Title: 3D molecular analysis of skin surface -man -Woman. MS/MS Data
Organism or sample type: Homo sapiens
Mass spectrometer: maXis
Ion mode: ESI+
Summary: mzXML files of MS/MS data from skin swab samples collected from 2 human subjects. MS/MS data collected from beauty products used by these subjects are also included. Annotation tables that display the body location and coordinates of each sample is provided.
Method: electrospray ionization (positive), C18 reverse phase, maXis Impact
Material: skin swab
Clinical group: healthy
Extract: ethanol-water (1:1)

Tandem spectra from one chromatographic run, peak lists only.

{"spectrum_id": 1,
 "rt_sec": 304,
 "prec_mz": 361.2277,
 "mass": [359.1816,359.1364,352.1923,351.1733,345.1940,345.1348,345.0350,341.2375,341.1971,341.1566,339.2110,334.1748,327.2543,317.6653,314.1948,313.1831,310.2173,307.2621,301.1490,299.2110,293.1721,290.2655,275.2001,269.1158,261.1114,253.1519,252.0921,251.1323,247.1269,236.1045,233.1442,229.0505,173.0964,163.1132,107.0840,106.0402],
 "abundance": [98.43,68.78,73.42,56.27,82.82,57.81,53.13,51.57,59.37,54.70,100.00,48.43,65.64,54.70,65.64,56.27,51.57,46.87,54.70,57.81,45.33,53.13,53.13,73.42,81.25,84.39,43.76,57.81,60.94,68.78,43.76,51.57,53.13,67.21,67.21,67.21]}

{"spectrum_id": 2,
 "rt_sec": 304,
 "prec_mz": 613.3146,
 "mass": [613.3186,611.3300,610.3325,602.9380,592.2825,579.2858,575.3214,561.2441,509.2805,491.1944,449.2071,437.2067,427.2386,391.1842,387.1871,375.2378,365.1359,358.1262,353.2240,337.0992,333.2004,311.1189,297.1317,290.2723,269.1354,269.0734,221.1523,213.1166,199.0917,177.1261,172.1080,153.0964,152.1178,149.1377,137.0922,109.0724],
 "abundance": [87.55,100.00,75.05,68.09,76.41,63.91,56.95,70.86,66.68,58.36,63.91,72.23,59.73,59.73,65.32,59.73,55.59,55.59,73.64,62.55,55.59,63.91,56.95,61.14,63.91,62.55,55.59,63.91,63.91,55.59,61.14,68.09,77.82,68.09,61.14,70.86]}

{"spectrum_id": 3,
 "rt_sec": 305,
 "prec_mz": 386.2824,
 "mass": [384.1662,369.3161,369.2472,368.3261,357.2754,357.0497,355.1080,347.9841,345.2013,338.2439,331.1399,330.2712,328.2596,328.0829,323.0835,321.1762,316.9349,315.2187,288.1939,233.1107,232.9983,228.1958,227.0547,226.2139,207.1644,201.0906,191.1435,190.0910,169.0096,166.1265,164.0373,113.0703,111.0498,95.0904],
 "abundance": [95.83,51.38,36.10,62.46,56.92,55.54,41.67,45.83,37.48,31.94,47.21,52.75,56.92,30.54,36.10,47.21,55.54,40.25,43.04,41.67,51.38,55.54,59.71,100.00,62.46,51.38,59.71,61.09,47.21,72.21,47.21,61.09,33.31,81.92]}

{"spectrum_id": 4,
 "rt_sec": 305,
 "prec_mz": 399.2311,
 "mass": [397.1549,393.1392,390.1928,381.2220,364.2654,362.2662,361.2517,353.1940,347.2493,331.6544,310.8521,304.1892,295.1861,277.1350,270.2467,267.1570,263.0769,242.1244,241.1405,240.1062,232.8799,227.1281,224.1370,211.1569,211.0702,201.1103,197.1279,189.1263,183.1039,171.0963,155.1051,138.9487,127.0771,125.1015,121.0958,98.0674],
 "abundance": [44.32,39.24,39.24,55.71,56.97,49.37,44.32,40.50,46.85,56.97,50.63,48.11,40.50,53.19,96.22,45.59,72.18,53.19,60.76,54.45,49.37,100.00,62.05,73.44,50.63,55.71,72.18,54.45,37.98,50.63,59.50,43.06,41.77,51.89,74.70,48.11]}

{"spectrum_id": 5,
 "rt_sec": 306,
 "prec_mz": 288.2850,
 "mass": [288.2893,272.2596,268.2612,259.1021,257.8861,254.2521,242.2453,213.1574,174.0615,147.0716,135.0746,109.0642,106.0444,97.1099],
 "abundance": [100.00,9.83,8.67,9.44,6.16,25.24,5.20,6.93,6.74,8.28,8.28,6.74,7.13,7.71]}

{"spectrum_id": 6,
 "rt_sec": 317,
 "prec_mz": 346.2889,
 "mass": [344.2026,344.1259,330.1918,329.1546,322.1651,322.1068,313.1233,310.6803,306.1155,301.0455,285.1039,261.1115,253.9411,245.1161,233.0835,228.2069,227.2018,226.2038,225.0886,211.9908,186.0596,180.8433,166.0958,164.0801,163.0853,155.0729,146.0812,134.1578,128.0708,92.9560],
 "abundance": [31.38,24.32,22.35,13.72,20.40,17.26,17.26,20.79,14.12,16.86,18.83,18.83,12.55,14.51,13.72,66.68,100.00,13.72,24.71,16.08,16.08,13.72,13.33,23.14,17.65,17.65,12.95,16.08,16.47,14.12]}

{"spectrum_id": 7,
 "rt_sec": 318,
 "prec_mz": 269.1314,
 "mass": [267.2027,267.1585,252.1238,236.0985,235.1727,235.1056,230.2118,222.1688,221.1524,215.0883,209.1172,193.1217,181.1540,155.0754,123.0839],
 "abundance": [33.33,100.00,48.71,43.58,27.36,44.44,23.07,23.93,34.18,35.89,39.31,28.20,19.66,39.31,47.87]}

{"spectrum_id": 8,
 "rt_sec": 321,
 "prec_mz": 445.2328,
 "mass": [443.7189,443.2076,442.7426,442.3394,434.7382,434.2113,431.2799,429.2574,425.3361,425.2663,421.6743,407.2738,391.2355,379.1950,349.7054,343.1595,340.1832,325.8480,310.1577,309.1876,282.1475,271.0968,263.1545,261.1179,246.1923,217.1042,203.0684,181.0495,171.1385,171.0990,115.0813],
 "abundance": [78.45,61.55,95.35,64.61,60.00,76.90,81.55,60.00,55.39,100.00,93.87,64.61,60.00,83.10,61.55,55.39,73.84,76.90,83.10,64.61,70.77,75.39,64.61,70.77,55.39,56.94,69.23,66.16,60.00,69.23,73.84]}

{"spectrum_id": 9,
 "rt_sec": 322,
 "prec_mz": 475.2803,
 "mass": [475.2854,473.2707,473.2591,472.2721,467.4177,464.2174,457.2495,441.2614,438.9566,429.1746,419.1442,417.8128,409.3411,377.1875,376.1484,375.1801,371.1929,353.9652,352.3680,333.1896,312.1626,307.1995,303.0553,289.1849,273.2227,269.1290,227.1268,209.1460,209.0481,207.1503,175.1187,173.0939,145.0276,142.1532,137.0922,133.0237],
 "abundance": [100.00,13.12,17.59,11.55,11.81,11.02,11.02,13.12,13.65,9.71,10.50,9.71,11.29,11.02,12.07,9.45,11.02,11.29,9.97,10.50,15.22,9.45,10.50,10.76,11.29,15.75,10.50,11.55,9.45,11.81,13.39,11.29,13.92,12.87,11.02,12.87]}

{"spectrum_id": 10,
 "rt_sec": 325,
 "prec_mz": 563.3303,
 "mass": [561.6265,561.3395,560.3028,549.3083,546.3520,513.7057,511.3086,511.2747,505.2956,504.2045,489.2822,430.8959,422.3083,419.2299,404.2471,387.2302,363.2101,354.1526,347.2237,322.1689,308.0304,293.0496,289.1816,283.0955,280.2019,254.1633,247.0645,233.1140,227.1539,224.9395,221.1259,209.2324,175.1135,165.9523,151.0079,135.0816],
 "abundance": [18.27,100.00,29.14,19.58,17.83,17.83,19.13,21.31,19.58,20.88,17.40,17.83,21.74,26.53,19.58,18.70,20.01,18.70,19.13,21.31,20.88,22.62,18.27,20.01,21.31,22.19,17.83,17.40,17.83,19.58,22.19,21.74,18.70,20.88,20.01,16.97]}

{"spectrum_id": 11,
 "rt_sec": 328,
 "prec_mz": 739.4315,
 "mass": [736.4990,736.4235,736.3923,735.7514,735.4707,735.4135,734.2621,727.0637,724.3560,722.1400,691.3624,675.3583,670.4122,603.3395,597.3267,596.3347,595.3106,587.0489,526.2777,501.3440,479.2698,425.1149,391.2123,387.2463,363.2182,353.1272,347.9103,321.2194,281.9305,261.0828,247.0521,241.1470,227.1420,222.1334,217.1250,200.0986],
 "abundance": [53.10,91.39,100.00,65.44,48.15,46.90,45.69,67.90,56.80,70.39,51.85,60.50,61.74,56.80,46.90,46.90,92.60,50.61,46.90,65.44,48.15,66.66,58.04,46.90,58.04,48.15,58.04,45.69,62.95,55.55,49.39,65.44,60.50,45.69,50.61,55.55]}

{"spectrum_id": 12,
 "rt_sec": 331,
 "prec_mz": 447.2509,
 "mass": [447.2514,445.7400,445.2395,436.7536,431.2489,427.3202,427.1485,418.6515,400.1318,393.2224,392.2719,392.2324,379.7161,373.6744,353.2131,349.1476,339.1636,314.1668,309.2123,303.3188,281.1656,279.1202,249.1431,247.2461,241.1593,231.1006,227.1779,201.1247,155.0755,149.1038,138.0565,131.0819,105.0710],
 "abundance": [79.74,94.78,100.00,13.98,20.28,13.70,11.23,11.51,11.51,9.59,10.96,12.05,12.33,10.14,10.96,13.98,13.98,9.86,10.96,13.98,12.33,11.78,11.51,10.14,10.96,12.33,10.69,11.23,9.86,16.16,10.96,11.23,9.59]}

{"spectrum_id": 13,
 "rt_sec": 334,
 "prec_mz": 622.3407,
 "mass": [620.3890,619.8466,619.4070,619.3456,618.9902,612.8700,605.3276,605.0655,593.2949,593.0623,584.7932,577.8110,556.3318,544.3602,503.7883,496.2978,485.7965,477.3058,457.2959,435.1987,433.2452,433.2038,427.2137,365.1585,363.2289,301.1661,293.1208,291.9429,257.0619,227.1266,226.9676,217.1539,200.1883,195.0152,171.1405,155.0059],
 "abundance": [89.02,43.01,73.02,51.02,43.01,45.02,59.04,60.01,55.03,44.00,44.00,43.01,75.05,56.00,41.01,48.02,41.01,54.01,41.01,43.01,42.02,44.00,42.02,100.00,43.01,43.01,43.01,48.02,41.01,55.03,48.02,47.03,56.00,45.02,45.02,48.02]}

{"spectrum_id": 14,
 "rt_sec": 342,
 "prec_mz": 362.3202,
 "mass": [360.7451,357.7762,345.3173,344.3146,342.3084,334.1604,326.3053,325.2807,322.1509,319.2602,315.1694,312.1731,297.3069,295.2034,293.2097,263.1578,250.2501,250.1525,249.2655,249.1381,211.1252,209.0539,201.1359,188.0522,163.0726,146.8424,135.0515,121.0969,117.9171,106.0485,105.8702,100.0722,97.0648],
 "abundance": [8.25,7.55,13.69,100.00,7.02,5.79,10.35,6.31,6.85,9.12,7.55,9.12,6.85,6.67,6.85,8.60,7.72,9.48,8.07,7.19,7.02,8.95,6.31,6.31,7.37,8.95,8.42,7.19,7.02,6.49,8.42,9.12,7.37]}

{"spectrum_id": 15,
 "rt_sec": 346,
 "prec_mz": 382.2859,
 "mass": [382.2888,380.0920,367.2497,365.2309,364.1591,360.2008,357.1400,343.1314,321.2154,319.2067,311.1610,307.1958,297.2243,267.1635,265.1374,261.1114,249.1868,239.0957,235.1360,230.2026,195.1043,179.0677,178.1261,155.0976,132.9800,132.1001,131.0863,110.0244,107.0839],
 "abundance": [100.00,6.67,27.29,4.44,8.25,16.50,9.84,11.43,10.47,7.93,9.84,12.38,5.71,6.67,17.14,13.01,10.47,11.74,11.11,8.25,16.50,11.43,10.79,12.06,12.70,8.25,17.14,16.82,10.16]}

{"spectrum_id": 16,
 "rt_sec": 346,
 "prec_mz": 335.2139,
 "mass": [333.3046,333.2064,333.1660,326.2361,297.3238,294.7828,268.0329,257.8732,221.0754,195.1182,178.0172,114.1374],
 "abundance": [100.00,62.49,87.48,66.07,73.23,64.28,85.69,17.86,66.07,78.60,75.02,64.28]}

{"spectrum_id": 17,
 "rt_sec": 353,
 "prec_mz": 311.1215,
 "mass": [311.1237,309.2365,309.1420,294.2021,293.2073,291.1920,290.7473,277.8545,277.2079,276.2047,271.1014,229.0776,209.1142,203.9656,179.1104,178.0969,177.1314,164.9102,143.0587,142.9382],
 "abundance": [100.00,20.45,18.59,14.87,28.25,14.50,13.76,6.69,8.92,16.36,16.36,12.27,11.90,8.92,8.18,15.61,13.76,16.72,10.03,30.10]}

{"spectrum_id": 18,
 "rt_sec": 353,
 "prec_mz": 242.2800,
 "mass": [240.2975,240.2667,240.1309,225.1841,225.1095,219.8371,211.9444,209.1603,205.2040,193.0386,174.8264,164.0755,127.1176,125.1393,122.8720,116.0613,114.0927,109.0994],
 "abundance": [31.48,51.88,79.65,77.77,66.68,55.55,72.23,59.26,62.97,90.74,68.52,61.13,79.65,100.00,90.74,85.24,98.16,88.91]}

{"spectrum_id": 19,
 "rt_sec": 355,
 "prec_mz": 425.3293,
 "mass": [425.3336,423.2329,414.6899,409.2403,407.2657,401.0836,390.3109,389.2538,387.7003,382.1242,367.2765,364.1515,346.1376,344.1250,343.1226,341.1162,333.3130,323.1190,311.1276,307.2936,306.2747,305.1153,282.2812,281.0253,241.0664,237.1945,227.1357,209.0768,176.1526,158.0539,154.9256,146.9895,140.9620,140.1031,136.9198,107.0881],
 "abundance": [100.00,16.00,15.11,16.44,20.45,16.00,15.55,15.11,22.22,14.66,18.23,21.34,14.66,19.56,17.33,15.11,19.12,16.00,36.89,16.44,34.23,21.34,19.12,18.66,17.33,16.44,18.23,15.11,18.23,19.56,18.23,24.44,16.00,15.55,15.55,19.56]}

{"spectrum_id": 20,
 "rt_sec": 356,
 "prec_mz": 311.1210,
 "mass": [311.1235,309.3345,309.2340,309.1665,309.1229,295.1862,293.2130,292.2152,291.1988,277.2212,275.2016,269.2758,267.0269,265.7211,265.0953,264.2243,251.2049,245.1441,245.0600,235.1543,221.1523,216.2282,199.1170,199.0861,191.1407,179.0997,159.1116,149.0721,142.9386,142.8493,139.0755,135.0838],
 "abundance": [100.00,6.04,18.13,7.69,20.32,23.07,11.54,5.49,10.99,40.11,25.27,21.97,21.42,14.28,17.03,14.83,23.62,16.48,22.52,15.93,23.62,15.93,21.97,24.17,23.07,18.13,27.47,23.62,64.31,18.13,19.23,25.83]}

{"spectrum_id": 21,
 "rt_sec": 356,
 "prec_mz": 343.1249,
 "mass": [341.3257,341.1316,326.3015,321.1762,310.2243,307.2726,306.2826,302.1965,301.2181,300.1713,292.2765,285.3425,283.2901,282.3314,282.2848,276.9329,272.2233,271.2161,256.2361,255.2356,254.1472,253.2215,235.1543,232.2577,229.1921,226.2068,225.2170,183.1794,179.1770,145.0174,139.1201,127.1086,120.0860,106.0853,106.0464,78.0322],
 "abundance": [14.80,18.88,20.41,18.37,15.82,24.49,16.84,14.80,18.37,34.18,20.41,22.96,21.43,16.84,52.04,23.98,23.98,17.35,14.29,100.00,13.78,27.55,28.57,15.82,15.82,13.27,15.31,20.92,19.90,18.88,18.88,18.37,17.86,16.33,18.88,17.35]}

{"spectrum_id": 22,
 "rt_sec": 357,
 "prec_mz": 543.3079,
 "mass": [543.3112,541.3477,541.3309,540.3464,529.8766,528.3257,523.2269,520.2854,519.0105,518.7475,509.9994,507.3643,499.3356,498.5087,483.3826,483.2557,480.9657,457.2408,446.3641,407.2399,391.1488,382.3032,365.2576,357.2905,352.2147,351.6994,305.1481,283.1580,278.1698,277.1383,245.1441,227.1259,143.1039,135.1115,135.0815,99.0415],
 "abundance": [100.00,16.26,16.26,19.10,19.51,17.88,16.26,24.39,19.51,19.92,26.83,15.86,17.08,24.79,18.70,16.26,21.14,22.36,16.66,17.48,16.26,15.86,17.08,21.14,15.86,19.51,17.08,18.30,17.88,19.92,22.36,36.99,19.10,17.48,16.26,21.14]}

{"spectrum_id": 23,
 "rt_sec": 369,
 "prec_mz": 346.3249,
 "mass": [344.3071,344.2168,344.1299,334.6552,331.7089,330.3245,330.2207,329.3195,328.3216,316.1524,311.3105,307.1924,298.3104,292.3015,289.2526,281.2990,280.3017,277.9142,269.1387,268.2937,267.2645,256.2617,255.2291,248.8006,242.2174,233.1534,213.0876,202.9663,183.8076,169.9528,159.8858,137.0945,129.9721,121.1002,101.8561,79.8804],
 "abundance": [12.18,20.59,15.55,19.33,23.53,17.65,18.91,30.24,100.00,14.28,14.28,18.49,21.01,21.01,15.55,22.69,28.57,16.38,21.01,18.49,13.87,24.36,17.65,13.02,11.77,21.01,13.02,15.55,19.33,20.16,17.65,17.22,27.31,18.91,15.97,11.77]}

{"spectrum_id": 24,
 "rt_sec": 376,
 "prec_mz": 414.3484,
 "mass": [412.4114,412.3404,412.1851,398.1753,397.2505,386.1541,385.7435,374.1208,373.1359,368.2195,360.2993,357.1355,355.2584,355.1458,350.2939,339.7760,327.1933,316.2198,303.1628,298.1346,297.2726,296.2680,295.2655,269.0638,245.0570,243.1818,201.1472,183.0745,161.1240,153.0842,137.0596,135.1209,126.0987,123.1171],
 "abundance": [44.30,48.11,43.05,41.77,51.89,70.91,58.23,53.17,53.17,64.57,65.85,65.85,46.83,50.61,60.79,68.35,44.30,54.45,46.83,59.51,46.83,55.68,100.00,41.77,55.68,49.36,62.01,41.77,62.01,45.58,50.61,65.85,62.01,46.83]}

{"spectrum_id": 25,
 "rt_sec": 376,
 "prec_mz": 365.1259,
 "mass": [363.2482,363.1648,360.2426,352.2075,347.2125,347.1643,344.7210,327.1861,326.8046,325.1444,324.1295,307.0914,294.1375,283.1783,281.9905,279.2133,276.7411,276.0428,263.1514,253.9697,251.1262,243.1570,229.8707,194.0439,181.1299,160.0445,114.0928],
 "abundance": [100.00,38.32,41.50,57.47,46.81,45.75,35.11,29.80,56.41,40.44,37.23,38.32,63.85,26.59,45.75,50.00,25.53,23.41,46.81,22.34,45.75,40.44,47.88,43.63,61.72,40.44,48.94]}

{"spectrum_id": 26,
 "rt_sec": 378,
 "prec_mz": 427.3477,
 "mass": [425.3840,425.2801,425.2127,425.1101,420.1877,410.1828,387.2104,385.1375,370.3112,366.9140,365.1852,359.1174,351.1210,323.3019,322.3257,322.2992,310.3063,309.2967,308.3410,308.2969,307.2688,276.1583,269.1255,239.1234,238.2101,226.9647,222.9734,214.1172,181.2021,179.1023,143.1181,133.0695,121.1045,119.0175,105.0668,99.0454],
 "abundance": [19.79,39.57,20.33,28.34,18.18,26.21,16.58,24.60,19.24,27.80,14.98,24.60,20.85,15.51,25.14,15.51,14.98,21.40,24.07,100.00,19.24,22.99,28.34,27.27,23.53,17.11,24.07,23.53,17.11,32.09,27.27,29.95,17.64,18.72,23.53,48.15]}

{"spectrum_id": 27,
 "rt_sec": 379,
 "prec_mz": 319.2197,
 "mass": [319.2213,303.1868,302.1999,301.2166,285.2417,285.1643,278.0005,269.0701,261.0632,247.1050,231.1413,224.9035,200.9636,173.8330],
 "abundance": [100.00,14.20,16.66,47.53,10.49,19.75,9.88,22.22,21.61,30.25,27.78,29.00,16.66,27.15]}

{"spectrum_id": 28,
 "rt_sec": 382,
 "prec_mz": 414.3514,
 "mass": [412.3020,399.1248,398.1711,397.2839,396.2987,395.2731,386.9247,380.2977,362.2890,352.0840,337.9109,333.2912,296.3054,296.2781,295.2651,281.2555,279.2031,245.0599,235.2001,229.1408,225.2140,215.0503,213.8844,199.1085,181.1003,179.0011,121.1067,105.0648],
 "abundance": [32.38,28.17,36.62,28.17,20.42,19.71,23.94,14.08,15.49,26.76,22.54,28.88,14.79,24.64,100.00,23.24,32.38,33.81,24.64,26.76,24.64,30.29,25.36,32.38,29.57,21.12,35.90,22.54]}

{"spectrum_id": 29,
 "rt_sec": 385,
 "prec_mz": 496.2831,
 "mass": [496.2899,494.4248,494.2845,493.7744,493.2878,493.2350,477.3501,470.9187,431.3134,385.1927,384.2440,376.1641,373.1975,365.1629,359.1443,358.1530,357.1480,341.2379,312.2823,305.2006,301.1044,295.1967,289.2190,289.1445,253.1648,249.1306,240.9770,229.0899,228.1269,227.1950,223.1639,169.0926,168.1389,139.1085,135.1209,125.0638],
 "abundance": [100.00,34.83,41.08,35.71,44.63,42.86,36.60,45.52,48.22,32.14,33.94,44.63,38.38,38.38,33.03,31.25,34.83,40.19,35.71,37.49,33.03,31.25,35.71,48.22,33.03,32.14,36.60,39.30,32.14,38.38,38.38,39.30,34.83,39.30,33.94,31.25]}

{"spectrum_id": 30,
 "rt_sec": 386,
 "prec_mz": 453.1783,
 "mass": [453.1839,451.2560,451.1060,450.9471,450.2838,448.0945,437.3486,437.3069,437.2528,435.3280,434.2490,428.1775,421.1801,418.2565,408.8622,398.1794,367.3340,361.2445,357.2457,341.7490,291.1956,278.0107,261.9646,255.0939,251.8017,249.2185,230.9584,228.2053,227.2012,200.1548,172.1186,148.1017,147.1175,130.9270,111.0855,91.0489],
 "abundance": [76.37,100.00,17.32,14.56,23.62,13.78,19.29,10.63,11.81,14.56,17.71,21.26,11.81,16.93,11.42,17.71,11.81,11.02,14.17,21.66,10.63,16.54,20.86,10.63,16.54,12.60,10.63,18.90,27.17,14.56,21.26,18.12,11.81,14.97,20.86,13.39]}
